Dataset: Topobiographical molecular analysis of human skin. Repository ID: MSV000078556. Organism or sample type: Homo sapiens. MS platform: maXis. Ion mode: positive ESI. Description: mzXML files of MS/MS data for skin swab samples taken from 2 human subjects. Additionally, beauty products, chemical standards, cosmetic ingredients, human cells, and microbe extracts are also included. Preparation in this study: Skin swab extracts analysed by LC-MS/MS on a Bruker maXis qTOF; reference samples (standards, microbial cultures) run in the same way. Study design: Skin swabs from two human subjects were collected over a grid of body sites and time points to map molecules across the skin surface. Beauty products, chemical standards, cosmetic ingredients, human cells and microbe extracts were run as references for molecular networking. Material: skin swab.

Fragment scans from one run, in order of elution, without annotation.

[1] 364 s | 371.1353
peakList = {105.0336: 1000, 106.0359: 97, 163.0749: 714, 164.0776: 99, 283.2626: 912, 284.2679: 120, 295.0460: 99, 309.1044: 126, 310.3093: 383, 368.1521: 93}

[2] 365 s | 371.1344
peakList = {105.0338: 558, 106.0365: 84, 163.0753: 1000, 164.0802: 152, 237.0084: 63, 283.2629: 423, 284.2669: 101, 310.3093: 81, 353.2765: 66, 369.1162: 69}

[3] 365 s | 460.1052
peakList = {105.0329: 172, 135.0815: 121, 163.0765: 411, 173.0978: 195, 191.1063: 1000, 309.2078: 253, 323.1659: 147, 324.1666: 118, 328.0673: 106, 414.0751: 101}

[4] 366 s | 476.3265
peakList = {135.0802: 208, 136.0836: 57, 173.0958: 80, 191.1063: 1000, 192.1102: 240, 253.1467: 134, 254.1539: 48, 309.2071: 434, 323.1627: 184, 324.1687: 51}

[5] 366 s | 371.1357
peakList = {105.0331: 612, 106.0352: 113, 163.0763: 1000, 253.0027: 82, 255.0128: 103, 283.2646: 330, 336.2721: 89, 355.2737: 124, 369.1177: 120, 369.1512: 165}

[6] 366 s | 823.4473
peakList = {217.1215: 71, 310.2835: 65, 365.1338: 352, 366.1361: 95, 389.8988: 74, 481.2558: 1000, 482.2588: 324, 483.2672: 114, 671.3996: 68, 807.0477: 65}

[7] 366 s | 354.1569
peakList = {105.0332: 1000, 156.1301: 667, 163.0705: 641, 186.0136: 616, 226.2023: 564, 293.1154: 513, 309.3260: 795, 310.3115: 564, 313.1820: 924, 331.1921: 821}

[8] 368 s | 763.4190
peakList = {146.9819: 51, 221.0535: 78, 321.1421: 77, 365.1359: 140, 366.1417: 30, 421.2317: 1000, 422.2333: 289, 423.2364: 43}

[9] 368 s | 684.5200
peakList = {284.3307: 377, 294.3167: 103, 306.3148: 223, 307.2963: 140, 307.3242: 110, 324.3251: 933, 325.3270: 150, 326.3320: 113, 342.3373: 1000, 343.3405: 530}

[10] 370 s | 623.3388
peakList = {149.1254: 390, 219.2093: 390, 227.2000: 1000, 309.2799: 441, 315.6859: 407, 523.8246: 407, 603.3243: 610, 611.6085: 424, 614.3826: 407, 620.3436: 441}

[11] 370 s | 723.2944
peakList = {117.0873: 84, 272.0110: 84, 313.2357: 91, 365.1432: 88, 381.1082: 1000, 382.1146: 378, 383.1108: 200, 383.2514: 112, 421.2363: 84, 721.4592: 128}

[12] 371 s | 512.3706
peakList = {177.1069: 93, 227.2007: 1000, 228.2027: 163, 256.1080: 64, 503.8305: 157, 504.3330: 278, 506.3091: 110, 506.8027: 127, 507.3097: 112, 509.3112: 64}

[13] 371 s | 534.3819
peakList = {227.1535: 88, 227.2005: 1000, 228.2023: 202, 322.2048: 88, 525.8438: 408, 526.3410: 97, 526.8441: 109, 528.3218: 230, 531.3463: 112, 532.3724: 145}

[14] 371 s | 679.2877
peakList = {133.0867: 61, 175.0544: 57, 281.1763: 61, 337.1056: 424, 338.1042: 82, 365.1359: 1000, 366.1390: 236, 441.3413: 54, 468.3049: 54, 676.5144: 59}

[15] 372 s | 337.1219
peakList = {314.1794: 172, 319.1975: 155, 321.2495: 138, 335.1244: 1000}

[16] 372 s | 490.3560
peakList = {133.0890: 107, 227.2009: 1000, 228.2028: 99, 473.2982: 110, 481.8155: 515, 482.3221: 216, 482.8223: 96, 484.2941: 216, 484.7902: 118, 485.2911: 151}

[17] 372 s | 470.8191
peakList = {227.1991: 1000, 228.2034: 161, 459.8002: 195, 460.3015: 133, 460.8097: 115, 462.2814: 259, 462.7821: 169, 463.2820: 141, 468.3167: 144, 468.8142: 200}

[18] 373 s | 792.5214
peakList = {133.0843: 643, 163.1099: 548, 195.0665: 596, 229.2052: 1000, 342.2676: 691, 383.2766: 715, 399.1811: 786, 591.3004: 881, 599.3049: 572, 621.4417: 667}

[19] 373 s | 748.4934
peakList = {223.1654: 355, 227.1300: 618, 228.2019: 342, 297.2403: 881, 377.1982: 1000, 393.1558: 329, 399.1910: 474, 456.8792: 342, 548.2743: 408, 668.4124: 658}

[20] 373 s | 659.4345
peakList = {253.0721: 111, 255.2295: 102, 333.1594: 102, 335.1328: 152, 344.3471: 127, 351.1001: 1000, 352.1020: 135, 640.4229: 98, 649.4252: 98, 650.4692: 176}

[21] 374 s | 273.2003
peakList = {121.0725: 221, 144.0895: 197, 155.0944: 229, 183.1140: 303, 197.1325: 1000, 211.1024: 303, 225.1301: 533, 240.1512: 320, 255.1724: 869, 256.1700: 410}

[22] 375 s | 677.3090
peakList = {255.2242: 44, 335.1246: 33, 337.1128: 65, 365.1356: 1000, 366.1397: 276, 367.1461: 48, 657.4712: 91, 674.5028: 171, 675.4324: 40, 675.5085: 80}

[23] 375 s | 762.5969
peakList = {103.0727: 519, 133.0848: 1000, 134.0908: 692, 225.1497: 462, 253.1512: 462, 257.8257: 538, 287.2528: 442, 413.2186: 462, 745.5367: 885, 746.5291: 596}

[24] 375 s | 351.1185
peakList = {141.1007: 878, 171.1205: 805, 201.1781: 634, 211.1833: 1000, 237.2265: 585, 254.2342: 585, 309.3303: 1000, 310.0172: 561, 310.7668: 561, 312.1738: 561}

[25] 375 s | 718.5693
peakList = {133.0866: 1000, 161.1127: 454, 177.1077: 691, 221.1415: 582, 287.2544: 527, 365.2013: 509, 664.4902: 527, 701.5023: 727, 702.5049: 691, 716.9215: 491}

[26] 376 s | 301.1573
peakList = {117.0184: 545, 121.1032: 545, 168.9920: 614, 187.0699: 636, 245.0794: 886, 258.2457: 841, 276.2628: 682, 285.2794: 614, 299.0644: 1000, 299.3483: 727}

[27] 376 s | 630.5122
peakList = {133.0856: 164, 177.1114: 144, 221.1405: 271, 243.2340: 139, 257.2431: 148, 287.2586: 205, 335.1227: 213, 613.4523: 1000, 614.4605: 480, 615.4604: 201}

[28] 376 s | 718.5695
peakList = {143.0676: 554, 227.1990: 447, 255.2280: 839, 256.2368: 714, 365.1302: 947, 529.3449: 625, 601.3560: 447, 657.4756: 536, 702.5098: 536, 716.4301: 1000}

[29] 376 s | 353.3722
peakList = {97.0762: 133, 141.1040: 331, 153.1386: 145, 195.1107: 127, 211.1802: 157, 225.1996: 139, 239.2109: 223, 309.3271: 1000, 310.3344: 187, 331.9051: 127}

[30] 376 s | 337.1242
peakList = {99.0259: 149, 149.0720: 149, 151.0984: 137, 155.9810: 143, 194.0876: 137, 299.2983: 137, 302.0597: 155, 321.2507: 174, 323.1798: 143, 335.1243: 1000}

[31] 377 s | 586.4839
peakList = {133.0853: 178, 177.1093: 183, 265.1678: 121, 287.2526: 135, 301.1429: 110, 316.7757: 127, 338.7852: 127, 415.2558: 228, 569.4244: 1000, 570.4324: 268}

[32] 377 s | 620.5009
peakList = {255.2373: 486, 336.1273: 486, 337.1028: 680, 344.3483: 569, 388.3438: 597, 444.4062: 583, 474.4106: 528, 611.9575: 1000, 612.4475: 583, 617.4487: 639}

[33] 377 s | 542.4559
peakList = {133.0868: 117, 177.1143: 91, 199.2071: 101, 239.1527: 88, 243.2329: 148, 261.1087: 73, 287.2545: 114, 371.2310: 161, 525.4010: 1000, 526.4035: 292}

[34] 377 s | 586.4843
peakList = {133.0853: 313, 243.2308: 324, 283.1752: 209, 287.2578: 357, 301.1443: 214, 317.2811: 192, 349.2883: 187, 368.3964: 220, 569.4271: 1000, 570.4310: 797}

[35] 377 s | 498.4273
peakList = {117.0888: 88, 133.0862: 312, 177.1138: 121, 221.1402: 102, 243.2338: 127, 287.2572: 146, 327.2031: 218, 481.3733: 1000, 482.3754: 273, 483.3784: 85}

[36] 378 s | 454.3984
peakList = {133.0871: 179, 155.1795: 73, 177.1114: 153, 195.1231: 105, 221.1367: 80, 243.2335: 279, 283.1741: 277, 287.2562: 118, 437.3463: 1000, 438.3491: 267}

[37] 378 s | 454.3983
peakList = {133.0866: 268, 177.1124: 194, 199.2075: 79, 221.1378: 123, 243.2302: 210, 283.1750: 332, 287.2584: 115, 393.3216: 62, 437.3465: 1000, 438.3519: 336}

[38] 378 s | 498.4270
peakList = {133.0846: 92, 177.1128: 255, 199.2046: 67, 221.1411: 107, 243.2298: 81, 287.2552: 142, 327.2019: 285, 481.3737: 1000, 482.3772: 287, 483.3781: 78}

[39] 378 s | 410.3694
peakList = {133.0863: 433, 134.0863: 89, 177.1122: 262, 221.1388: 102, 239.1490: 585, 243.2323: 182, 349.3007: 102, 371.1687: 133, 393.3210: 1000, 394.3218: 370}

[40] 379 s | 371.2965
peakList = {102.0912: 206, 104.0560: 105, 120.1023: 182, 299.2571: 144, 324.3267: 316, 325.3260: 120, 329.1919: 172, 336.2935: 148, 369.2285: 105, 369.3835: 1000}

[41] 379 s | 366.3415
peakList = {133.0871: 297, 151.0961: 228, 155.1812: 204, 177.1108: 135, 195.1221: 380, 243.2311: 114, 327.1979: 156, 345.2069: 159, 349.2949: 1000, 350.2999: 356}

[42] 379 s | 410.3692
peakList = {133.0856: 458, 134.0885: 94, 155.1798: 144, 239.1477: 521, 243.2315: 144, 244.2294: 85, 287.2558: 109, 371.1643: 104, 393.3196: 1000, 394.3238: 175}

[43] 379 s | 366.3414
peakList = {133.0852: 383, 161.0964: 142, 195.1228: 809, 243.2295: 358, 324.3273: 235, 327.1996: 327, 345.2081: 303, 346.2119: 179, 349.2944: 1000, 350.2980: 154}

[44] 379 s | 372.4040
peakList = {121.1031: 245, 161.1001: 138, 219.2004: 133, 264.2660: 225, 265.2722: 174, 324.2828: 179, 324.3279: 184, 329.1868: 148, 369.3838: 245, 370.3869: 1000}

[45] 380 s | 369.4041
peakList = {92.0544: 64, 125.1023: 67, 158.0977: 61, 203.1144: 61, 227.1275: 99, 324.3279: 1000, 327.1960: 157, 328.1985: 64, 345.2087: 75, 351.1643: 75}

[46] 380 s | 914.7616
peakList = {255.2310: 396, 324.3610: 1000, 325.3658: 297, 336.2339: 432, 380.2654: 486, 424.2917: 441, 468.3172: 297, 562.5198: 270, 677.9836: 261, 912.5665: 288}

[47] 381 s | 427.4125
peakList = {324.3260: 1000, 325.3311: 242, 326.3293: 42, 424.8265: 75}

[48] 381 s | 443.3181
peakList = {111.1243: 94, 116.1083: 101, 140.1175: 94, 177.1170: 123, 195.1237: 243, 232.1312: 98, 294.7616: 167, 363.3103: 1000, 364.3106: 141, 435.8423: 134}

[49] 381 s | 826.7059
peakList = {227.1280: 505, 245.1356: 523, 255.2320: 1000, 292.2104: 669, 324.3605: 816, 380.2632: 578, 424.2845: 339, 483.3609: 275, 650.5405: 303, 824.0071: 431}

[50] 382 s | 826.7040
peakList = {212.8625: 317, 227.2111: 291, 255.2361: 1000, 292.2121: 608, 296.3268: 646, 324.3670: 620, 336.2368: 595, 518.4963: 342, 658.9550: 304, 824.5140: 494}

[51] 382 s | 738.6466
peakList = {113.0630: 403, 248.1883: 612, 255.2329: 1000, 292.1997: 493, 324.3595: 880, 336.2453: 433, 395.2655: 403, 553.3655: 388, 727.4328: 657, 727.9480: 880}

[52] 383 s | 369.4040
peakList = {106.0869: 276, 165.0897: 189, 227.1268: 411, 307.2659: 147, 309.2862: 132, 324.3260: 1000, 325.3268: 147, 327.1951: 257, 367.1341: 128, 367.3681: 196}

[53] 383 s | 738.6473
peakList = {177.0899: 348, 255.2295: 1000, 256.2350: 313, 292.2120: 452, 324.3624: 583, 577.2986: 252, 579.3152: 235, 723.3521: 235, 728.4279: 261, 736.4266: 278}

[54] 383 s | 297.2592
peakList = {95.0839: 121, 109.1007: 207, 141.1266: 174, 169.1563: 269, 183.1376: 1000, 184.1428: 372, 239.2363: 145, 251.2366: 475, 252.2426: 310, 257.2481: 245}

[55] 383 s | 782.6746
peakList = {248.1561: 475, 255.2281: 1000, 292.2166: 426, 296.3425: 639, 711.0956: 410, 771.4597: 410, 779.4901: 705, 779.9729: 492, 780.5043: 525, 780.9897: 525}

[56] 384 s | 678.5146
peakList = {147.0804: 322, 177.1149: 308, 255.2323: 252, 267.2384: 322, 291.2328: 238, 349.1847: 385, 365.1386: 839, 379.1524: 259, 380.1441: 287, 661.4501: 1000}

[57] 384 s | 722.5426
peakList = {133.0867: 633, 177.0929: 783, 247.2053: 517, 365.1409: 816, 377.1916: 550, 379.1508: 1000, 380.1561: 616, 577.2991: 616, 705.4767: 733, 706.4771: 799}

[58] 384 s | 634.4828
peakList = {99.0794: 441, 133.0870: 452, 141.0440: 280, 175.0961: 258, 247.2045: 484, 265.1656: 333, 337.1040: 1000, 376.1796: 280, 456.4335: 258, 617.4210: 731}

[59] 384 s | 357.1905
peakList = {105.0327: 325, 115.0760: 98, 119.0440: 89, 120.0532: 94, 163.0757: 1000, 177.0891: 252, 338.3416: 772, 339.3449: 114, 355.1122: 114, 355.2364: 106}

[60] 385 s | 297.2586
peakList = {153.1280: 722, 161.0962: 666, 183.1382: 447, 233.2259: 434, 251.2358: 467, 257.2457: 625, 261.2219: 431, 262.2267: 217, 279.2320: 1000, 280.2379: 219}

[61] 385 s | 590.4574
peakList = {133.0838: 164, 135.0811: 147, 177.1107: 302, 230.1454: 172, 291.2328: 151, 297.1868: 138, 423.3076: 147, 573.3993: 1000, 574.3922: 228, 580.9305: 159}

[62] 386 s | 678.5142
peakList = {133.0856: 331, 175.0954: 399, 177.1123: 655, 221.1378: 419, 247.2052: 345, 291.2314: 480, 349.1794: 331, 365.1328: 966, 661.4517: 1000, 662.4560: 851}

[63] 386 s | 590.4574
peakList = {107.0463: 199, 133.0852: 98, 235.1336: 75, 248.2126: 96, 291.2318: 183, 292.2446: 96, 335.2601: 129, 529.3658: 158, 573.3990: 1000, 574.4028: 191}

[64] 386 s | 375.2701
peakList = {105.0359: 490, 113.9632: 431, 119.0540: 490, 120.0553: 412, 163.0745: 1000, 164.0788: 431, 177.0910: 725, 228.1230: 529, 245.0713: 431, 372.3408: 549}

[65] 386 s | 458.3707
peakList = {103.0525: 112, 133.0855: 146, 271.1522: 245, 291.2355: 139, 315.1788: 1000, 316.1841: 167, 363.3086: 167, 369.1610: 201, 441.3219: 609, 442.3225: 272}

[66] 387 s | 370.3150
peakList = {121.0634: 122, 127.1469: 71, 133.0858: 59, 139.0754: 61, 165.0908: 247, 209.1177: 46, 227.1274: 1000, 228.1317: 171, 324.3235: 158, 327.2006: 65}

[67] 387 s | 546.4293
peakList = {133.0865: 116, 163.1125: 96, 247.2034: 121, 265.1680: 103, 291.2356: 96, 403.2311: 211, 485.3472: 132, 529.3722: 1000, 530.3793: 412, 531.3779: 232}

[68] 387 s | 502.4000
peakList = {133.0862: 167, 177.1105: 126, 291.2321: 324, 335.2613: 113, 359.2063: 767, 360.2062: 296, 441.3211: 324, 442.3193: 182, 485.3451: 1000, 486.3492: 403}

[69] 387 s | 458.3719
peakList = {133.0861: 216, 209.1187: 154, 271.1533: 139, 291.2299: 219, 315.1791: 1000, 316.1873: 222, 335.2602: 188, 351.1501: 142, 441.3206: 969, 442.3280: 414}

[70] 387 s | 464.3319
peakList = {117.0938: 301, 133.0867: 289, 142.0421: 289, 174.0248: 349, 186.1329: 277, 323.7340: 277, 362.7322: 289, 363.2161: 277, 444.3075: 398, 462.2808: 1000}

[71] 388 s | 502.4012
peakList = {133.0847: 124, 177.1149: 151, 291.2332: 105, 315.1801: 88, 359.2057: 584, 360.2092: 109, 407.3325: 70, 441.3207: 67, 485.3470: 1000, 486.3494: 258}

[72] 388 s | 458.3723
peakList = {121.0643: 103, 133.0859: 127, 209.1204: 65, 271.1543: 124, 291.2310: 98, 315.1791: 1000, 316.1821: 272, 441.3206: 625, 442.3250: 176, 443.3237: 69}

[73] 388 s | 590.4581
peakList = {121.0634: 137, 133.0859: 431, 221.1316: 196, 247.2017: 191, 291.2345: 323, 335.2545: 191, 448.2567: 147, 529.3713: 171, 573.3997: 1000, 574.4050: 451}

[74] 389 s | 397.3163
peakList = {121.0668: 287, 133.0858: 243, 163.0804: 110, 165.0899: 306, 177.1114: 136, 209.1204: 227, 271.1542: 1000, 272.1586: 199, 273.1608: 164, 291.2328: 173}

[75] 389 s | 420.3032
peakList = {99.0101: 261, 161.1406: 121, 163.0754: 296, 164.0774: 166, 180.9775: 317, 198.9929: 342, 308.0672: 136, 314.2289: 126, 354.2964: 136, 418.2536: 1000}

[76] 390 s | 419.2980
peakList = {95.0892: 719, 133.0913: 719, 159.1128: 688, 177.1122: 656, 201.1669: 688, 263.1492: 812, 265.1668: 1000, 329.1365: 844, 397.2428: 719, 417.3407: 750}

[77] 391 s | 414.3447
peakList = {121.0640: 98, 133.0857: 128, 165.0888: 80, 227.1272: 114, 270.1365: 78, 271.1549: 1000, 272.1572: 222, 310.1679: 80, 397.2951: 380, 398.2918: 183}

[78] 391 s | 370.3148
peakList = {105.0318: 104, 121.0658: 142, 127.1466: 93, 165.0874: 179, 166.0944: 104, 209.1164: 111, 227.1273: 1000, 228.1327: 114, 324.3299: 111, 325.3244: 148}

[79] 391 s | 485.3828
peakList = {133.0864: 242, 392.7505: 143, 407.3380: 196, 476.8433: 1000, 477.3422: 561, 477.8412: 240, 479.3215: 386, 479.8192: 123, 482.4055: 186, 483.8510: 108}

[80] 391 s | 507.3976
peakList = {133.0873: 431, 414.7619: 254, 429.3190: 877, 430.3268: 231, 485.8165: 223, 498.8538: 815, 499.3594: 1000, 501.3312: 723, 502.3325: 231, 505.8578: 223}

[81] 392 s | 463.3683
peakList = {133.0878: 108, 177.1122: 166, 371.2371: 128, 373.2083: 166, 454.8280: 1000, 455.3294: 662, 455.8295: 232, 457.3082: 458, 457.8108: 215, 461.8295: 139}

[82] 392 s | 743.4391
peakList = {125.1031: 113, 130.0968: 66, 298.0133: 64, 483.3679: 1000, 484.3735: 407, 485.3729: 86, 725.3982: 71, 729.5318: 132, 736.4690: 74, 739.4395: 83}

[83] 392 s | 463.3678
peakList = {133.0858: 168, 362.2245: 132, 370.7334: 95, 454.8290: 1000, 455.3326: 524, 455.8361: 92, 457.3057: 448, 457.8080: 180, 458.3055: 82, 461.8307: 141}

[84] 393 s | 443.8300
peakList = {133.0853: 387, 177.1123: 245, 221.1395: 334, 348.7174: 252, 351.7021: 348, 432.8184: 689, 433.3165: 374, 435.2927: 1000, 435.7975: 669, 441.3263: 271}

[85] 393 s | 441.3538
peakList = {133.0853: 252, 257.2472: 141, 331.1676: 180, 348.7227: 153, 351.2061: 176, 432.8155: 1000, 433.3157: 421, 435.2956: 403, 435.7955: 294, 439.1926: 151}

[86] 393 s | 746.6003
peakList = {125.0957: 257, 315.2849: 214, 396.2054: 264, 483.3699: 1000, 484.3738: 307, 485.3767: 279, 517.6683: 207, 548.3262: 193, 729.5342: 529, 731.5554: 236}

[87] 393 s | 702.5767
peakList = {135.1197: 262, 155.0712: 243, 163.0746: 340, 265.1624: 281, 358.3712: 349, 365.1376: 311, 641.4151: 252, 683.4904: 320, 685.5040: 1000, 686.5117: 447}

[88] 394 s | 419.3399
peakList = {163.0754: 256, 318.1957: 176, 318.6975: 199, 329.1867: 344, 402.2905: 131, 410.8043: 545, 411.3041: 681, 411.8039: 191, 413.2808: 1000, 413.7825: 291}

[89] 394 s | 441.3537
peakList = {133.0862: 187, 221.1386: 187, 340.2095: 224, 351.1975: 166, 421.3496: 320, 432.8196: 1000, 433.3185: 515, 435.2934: 751, 435.7958: 253, 439.1837: 361}

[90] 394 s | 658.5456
peakList = {89.0634: 250, 133.0857: 612, 161.1154: 293, 177.1096: 284, 440.2812: 224, 447.3764: 241, 459.2855: 310, 641.4786: 1000, 642.4836: 259, 648.8939: 224}

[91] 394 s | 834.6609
peakList = {149.1352: 436, 177.1281: 455, 197.1352: 455, 213.1208: 455, 265.1656: 491, 309.2653: 418, 427.1518: 509, 545.6943: 418, 817.5895: 1000, 819.6067: 436}

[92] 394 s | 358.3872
peakList = {105.0341: 216, 133.0913: 99, 149.0211: 74, 155.1033: 74, 163.0748: 1000, 164.0794: 154, 310.3483: 89, 340.3591: 383, 341.3600: 241, 356.2838: 111}

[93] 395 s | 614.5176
peakList = {133.0837: 170, 177.1117: 415, 271.2640: 205, 337.1080: 263, 415.2525: 304, 476.3070: 193, 595.4243: 176, 597.4582: 1000, 598.4572: 363, 599.4641: 170}

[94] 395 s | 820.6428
peakList = {175.1308: 440, 177.1149: 660, 208.0747: 460, 319.2639: 500, 442.9133: 520, 475.3096: 480, 488.2964: 480, 719.2944: 500, 803.5728: 1000, 817.5795: 480}

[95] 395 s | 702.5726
peakList = {133.0860: 290, 177.1131: 430, 271.2659: 365, 315.2812: 355, 335.1841: 243, 337.0988: 411, 365.1387: 243, 421.3536: 243, 685.5095: 1000, 686.5096: 636}

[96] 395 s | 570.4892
peakList = {133.0845: 197, 221.1385: 246, 261.1078: 197, 309.1864: 187, 315.2881: 177, 331.2138: 172, 553.4318: 1000, 554.4345: 404, 555.4413: 158, 568.4659: 167}

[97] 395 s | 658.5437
peakList = {113.1307: 307, 133.0846: 453, 167.0772: 320, 221.1387: 707, 235.0179: 320, 353.2157: 400, 467.3392: 413, 641.4822: 1000, 642.4806: 654, 656.4915: 387}

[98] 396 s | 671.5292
peakList = {117.0899: 212, 133.0864: 1000, 169.1953: 264, 177.1125: 403, 213.2216: 267, 221.1375: 264, 223.1537: 172, 257.2453: 454, 301.2767: 561, 503.3049: 289}

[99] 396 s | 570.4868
peakList = {133.0867: 201, 146.0941: 201, 155.0968: 224, 177.1113: 492, 221.1345: 209, 311.2087: 194, 371.2346: 269, 537.5186: 254, 553.4282: 1000, 554.4370: 313}

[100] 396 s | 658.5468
peakList = {133.0862: 404, 134.0886: 216, 177.1130: 197, 459.2749: 280, 561.3966: 569, 562.4023: 234, 563.3972: 156, 641.4871: 1000, 642.4870: 284, 643.4813: 161}

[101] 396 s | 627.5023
peakList = {97.1004: 162, 133.0848: 660, 134.0886: 207, 161.1169: 166, 177.1124: 1000, 213.2185: 207, 221.1365: 316, 257.2459: 506, 301.2737: 292, 459.2823: 219}

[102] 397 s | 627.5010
peakList = {133.0858: 988, 161.1145: 178, 177.1119: 1000, 221.1381: 318, 257.2472: 651, 265.1640: 380, 301.2738: 810, 309.1928: 244, 327.2011: 186, 459.2791: 485}

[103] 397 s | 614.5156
peakList = {133.0855: 166, 173.1546: 97, 221.1385: 197, 271.2650: 89, 337.1136: 91, 353.2246: 114, 415.2492: 89, 568.8638: 80, 597.4575: 1000, 598.4581: 191}

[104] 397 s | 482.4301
peakList = {119.0857: 84, 127.1509: 120, 133.0860: 175, 177.1088: 123, 195.1213: 117, 283.1755: 304, 310.3047: 100, 311.3184: 123, 465.3791: 1000, 466.3843: 262}

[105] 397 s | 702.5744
peakList = {155.1048: 194, 183.2096: 223, 316.2973: 241, 503.3053: 253, 605.4207: 1000, 606.4223: 623, 685.5122: 500, 686.5135: 359, 687.5143: 188, 701.0137: 223}

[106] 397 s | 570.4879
peakList = {133.0861: 233, 161.1178: 134, 177.1118: 246, 221.1350: 177, 271.2624: 115, 339.2071: 108, 371.2269: 259, 372.2284: 115, 553.4324: 1000, 554.4344: 246}

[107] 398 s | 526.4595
peakList = {177.1128: 208, 221.1393: 116, 227.1307: 282, 315.2845: 151, 327.1999: 347, 328.2020: 143, 494.3232: 151, 507.3789: 127, 509.4045: 1000, 510.4091: 243}

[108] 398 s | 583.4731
peakList = {133.0849: 1000, 177.1111: 792, 213.2228: 378, 221.1362: 388, 257.2487: 486, 301.2716: 450, 302.2755: 245, 345.3047: 187, 415.2541: 453, 581.2339: 392}

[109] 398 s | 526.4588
peakList = {133.0857: 129, 177.1104: 129, 221.1369: 106, 271.2615: 163, 315.2906: 101, 327.1996: 250, 507.3669: 131, 509.4056: 1000, 510.4053: 241, 511.4146: 124}

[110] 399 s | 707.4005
peakList = {221.1386: 291, 365.1349: 417, 587.4122: 1000, 588.4170: 464, 606.4305: 285, 607.4244: 318, 608.4362: 298, 687.5156: 298, 703.5428: 397, 704.5390: 285}

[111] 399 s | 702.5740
peakList = {133.0834: 185, 271.2636: 152, 398.2537: 84, 503.3094: 90, 587.4188: 149, 605.4230: 1000, 606.4280: 522, 607.4297: 191, 685.5089: 272, 686.5093: 149}

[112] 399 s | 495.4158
peakList = {133.0851: 1000, 177.1120: 303, 221.1377: 306, 239.1499: 114, 257.2465: 315, 301.2756: 199, 327.2011: 356, 328.2011: 137, 392.7532: 109, 483.8504: 107}

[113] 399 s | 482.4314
peakList = {133.0840: 211, 177.1118: 232, 199.1269: 92, 221.1402: 90, 233.1774: 90, 252.1526: 81, 283.1751: 572, 284.1759: 138, 465.3777: 1000, 466.3791: 242}

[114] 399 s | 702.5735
peakList = {111.1285: 136, 163.0758: 190, 271.2657: 127, 283.2603: 195, 587.4150: 136, 605.4229: 1000, 606.4313: 344, 685.5099: 389, 686.5107: 217, 687.5087: 154}

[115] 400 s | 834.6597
peakList = {133.0840: 250, 177.1133: 106, 203.1031: 121, 315.2973: 137, 735.5603: 121, 737.5023: 1000, 738.5041: 289, 740.5048: 160, 817.5807: 254, 818.5946: 148}

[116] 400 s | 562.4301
peakList = {133.0832: 585, 210.1129: 585, 221.1327: 610, 301.2172: 659, 461.2636: 707, 498.5019: 610, 498.9770: 610, 543.3941: 1000, 544.3958: 756, 557.3994: 610}

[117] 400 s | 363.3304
peakList = {133.0855: 565, 151.0953: 142, 164.0770: 170, 169.1941: 222, 170.1975: 82, 177.1110: 239, 195.1217: 1000, 196.1235: 140, 213.2219: 142, 257.2489: 82}

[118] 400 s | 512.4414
peakList = {133.0861: 330, 177.1103: 250, 222.1421: 108, 257.2458: 129, 301.2743: 104, 327.2010: 366, 406.2482: 99, 407.3360: 102, 495.3890: 1000, 496.3927: 180}
